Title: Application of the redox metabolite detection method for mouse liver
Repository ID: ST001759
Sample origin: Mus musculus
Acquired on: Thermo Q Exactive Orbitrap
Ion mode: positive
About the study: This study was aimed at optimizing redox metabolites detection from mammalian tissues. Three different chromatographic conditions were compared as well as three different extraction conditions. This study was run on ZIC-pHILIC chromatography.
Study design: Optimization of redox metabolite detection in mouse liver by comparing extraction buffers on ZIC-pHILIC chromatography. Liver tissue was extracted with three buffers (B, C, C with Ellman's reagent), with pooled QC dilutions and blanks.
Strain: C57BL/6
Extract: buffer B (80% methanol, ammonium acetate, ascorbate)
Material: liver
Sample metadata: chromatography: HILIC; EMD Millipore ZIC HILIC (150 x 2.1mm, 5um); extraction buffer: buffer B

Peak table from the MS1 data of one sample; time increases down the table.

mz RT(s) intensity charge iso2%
99.055 366 4.9e4 - -
111.092 366 4.6e4 - -
169.122 366 4.3e4 - -
220.182 366 4.3e4 - -
520.436 366 3.7e4 - -
275.258 366 3.7e4 - -
84.044 368 9.7e4 - -
104.053 368 8.6e4 - -
421.322 368 6.7e4 - -
432.237 368 6.2e4 - -
588.447 368 5.9e4 - -
240.142 368 5.3e4 - -
122.060 368 4.5e4 - -
280.162 368 4.1e4 - -
177.055 368 4.1e4 - -
848.767 368 3.8e4 - -
448.350 368 3.5e4 - -
113.071 368 3.4e4 - -
146.060 369 6.9e4 - -
289.273 369 5.0e4 - -
161.092 369 4.4e4 - -
225.196 369 3.9e4 - -
355.284 369 3.3e4 - -
227.043 371 9.1e4 - -
249.061 371 6.6e4 - -
930.845 371 4.6e4 - -
203.184 371 4.5e4 - -
127.112 371 4.5e4 - -
168.123 371 4.1e4 - -
171.076 372 1.7e5 - -
147.076 372 7.1e4 - -
173.064 372 6.1e4 - -
159.092 372 5.9e4 - -
752.514 372 5.1e4 - -
101.071 372 4.8e4 - -
150.027 372 4.0e4 - -
214.253 372 3.9e4 - -
145.986 372 3.9e4 - -
168.138 372 3.6e4 - -
822.752 372 3.4e4 - -
142.086 372 3.4e4 - -
173.056 372 2.7e4 - -
254.985 374 1.0e5 - -
120.066 374 5.3e4 - -
149.060 374 4.4e4 - -
136.087 374 3.9e4 - -
238.180 374 3.9e4 - -
270.959 374 2.8e4 - -
378.358 374 2.7e4 - -
155.154 374 2.7e4 - -
415.211 375 9.7e4 - -
248.977 375 6.0e4 - -
518.432 375 4.3e4 - -
354.285 375 4.1e4 - -
656.582 375 4.1e4 - -
229.235 375 4.0e4 - -
265.180 375 3.8e4 - -
208.191 375 3.8e4 - -
230.916 375 3.1e4 - -
405.300 375 2.8e4 - -
119.085 377 1.3e5 - -
170.970 377 4.9e4 - -
489.361 377 3.3e4 - -
109.101 377 3.2e4 - -
153.114 377 2.6e4 - -
152.118 378 3.1e4 - -
139.050 380 2.1e5 - -
203.103 380 5.5e4 - -
217.107 380 3.2e4 - -
247.227 380 2.9e4 - -
357.283 381 3.4e4 - -
341.397 381 3.1e4 - -
685.203 381 3.0e4 - -
120.081 381 2.3e4 - -
316.175 383 6.4e4 - -
174.124 383 5.4e4 - -
319.136 383 5.2e4 - -
176.128 383 4.4e4 - -
162.113 383 3.4e4 - -
139.075 383 3.0e4 - -
197.154 383 2.6e4 - -
114.066 383 2.2e4 - -
358.201 384 3.6e4 - -
154.134 384 3.0e4 - -
156.102 384 2.4e4 - -
295.129 386 8.3e4 - -
332.999 386 3.7e4 - -
186.149 386 3.6e4 - -
207.124 386 3.6e4 - -
278.269 386 3.1e4 - -
152.082 386 3.0e4 - -
122.060 386 2.5e4 - -
181.108 386 2.3e4 - -
140.059 386 2.2e4 - -
158.064 387 1.4e5 - -
159.065 387 4.1e4 - -
811.602 387 2.8e4 - -
183.102 389 3.0e4 - -
235.154 389 2.9e4 - -
546.463 390 4.0e4 - -
